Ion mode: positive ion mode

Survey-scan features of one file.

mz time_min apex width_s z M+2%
298.043 1.52 1.0e5 1 - -
232.928 1.52 1.0e5 1 - -
279.094 1.52 6.6e4 1 1 -
599.084 1.52 6.2e4 2 - -
241.979 1.52 3.6e4 2 - -
88.952 1.52 3.3e4 1 - -
362.887 1.52 3.1e4 2 - -
141.000 1.52 2.2e4 12 - -
285.102 1.52 2.1e4 2 - -
198.939 1.52 2.0e4 1 - -
158.026 1.59 2.9e4 449 - -
214.090 1.69 6.5e4 442 - -
128.019 1.72 2.4e4 88 - -
143.997 1.73 1.2e5 60 - -
188.066 1.77 7.2e4 3 1 1
263.068 1.89 3.4e4 3 - -
120.082 1.91 1.8e6 3 1 -
166.086 1.91 3.0e5 3 1 -
103.055 1.91 2.1e5 2 1 -
250.038 1.91 3.1e4 2 - -
95.049 1.91 2.8e4 3 1 -
118.064 1.91 2.1e4 3 - -
367.148 1.93 6.9e4 2 1 -
305.688 2.00 3.7e4 2 2 -
214.918 2.02 1.1e6 1 1 -
84.959 2.02 9.6e5 1 - -
186.923 2.02 2.1e5 2 - -
344.878 2.02 2.0e5 1 - -
232.929 2.02 1.0e5 1 - -
298.043 2.02 8.4e4 2 1 -
316.054 2.02 3.1e4 1 - -
362.888 2.02 3.0e4 2 - -
88.952 2.02 2.8e4 1 - -
198.940 2.02 2.1e4 1 - -
272.676 2.03 4.4e4 2 2 -
332.192 2.03 3.1e4 2 1 -
315.678 2.04 4.1e4 2 2 -
427.223 2.04 3.5e4 2 2 -
295.128 2.07 2.1e4 2 1 -
172.073 2.10 1.2e6 2 1 -
128.047 2.10 2.9e5 2 - -
217.104 2.11 9.4e4 2 - -
230.141 2.12 9.9e4 3 - -
506.465 2.17 3.1e4 3 - -
506.262 2.17 2.2e4 2 1 -
506.666 2.17 2.2e4 2 - -
272.173 2.18 4.1e4 2 1 -
315.147 2.22 2.7e5 2 1 4
232.154 2.22 9.3e4 2 1 -
386.702 2.22 3.9e4 2 2 -
337.130 2.22 2.8e4 2 1 -
297.169 2.22 2.4e4 2 2 -
384.184 2.23 1.8e5 3 2 -
430.229 2.23 2.7e4 2 - -
365.213 2.23 2.1e6 2 2 -
430.705 2.23 5.7e5 2 2 -
517.260 2.23 3.1e5 2 1 3
384.188 2.23 1.7e5 2 2 -
729.412 2.23 1.6e5 2 1 6
630.346 2.23 9.7e4 2 1 5
256.459 2.23 7.9e4 2 3 -
300.122 2.23 7.7e4 2 3 -
356.205 2.23 5.5e4 2 2 -
449.679 2.23 5.3e4 2 2 -
365.557 2.23 3.9e4 2 - -
213.159 2.23 3.6e4 2 - -
430.913 2.23 2.4e4 2 - -
376.197 2.23 2.3e4 2 2 -
441.696 2.23 2.1e4 2 2 -
302.195 2.24 2.9e4 2 - -
588.786 2.24 1.8e5 2 2 -
621.761 2.24 1.4e5 2 2 -
610.767 2.24 7.1e4 2 2 -
405.511 2.25 6.7e4 2 3 -
607.756 2.25 3.9e4 2 2 -
618.750 2.25 3.4e4 2 2 -
599.778 2.25 3.3e4 1 - -
661.237 2.25 3.2e4 2 2 -
391.231 2.26 4.9e5 2 3 -
266.648 2.26 1.2e5 2 2 -
532.288 2.26 8.7e4 2 1 -
390.211 2.26 8.6e4 2 - -
586.338 2.26 7.7e4 2 2 -
285.622 2.26 5.6e4 2 2 -
480.261 2.26 3.5e4 2 2 -
403.877 2.26 3.1e4 2 3 -
536.803 2.26 2.3e4 2 2 -
461.252 2.27 4.1e4 3 - -
476.757 2.27 1.4e5 2 2 -
318.177 2.27 1.1e5 2 3 -
330.822 2.28 2.1e4 3 - -
366.219 2.28 2.6e4 3 2 -
446.260 2.29 2.4e4 3 1 -
308.196 2.29 2.1e4 2 2 -
340.683 2.29 4.5e4 3 2 -
261.130 2.30 6.6e4 3 1 -
297.921 2.30 4.8e4 2 2 -
396.890 2.30 4.5e4 1 3 -
298.171 2.30 2.9e4 2 - -
325.533 2.32 4.4e4 2 3 -
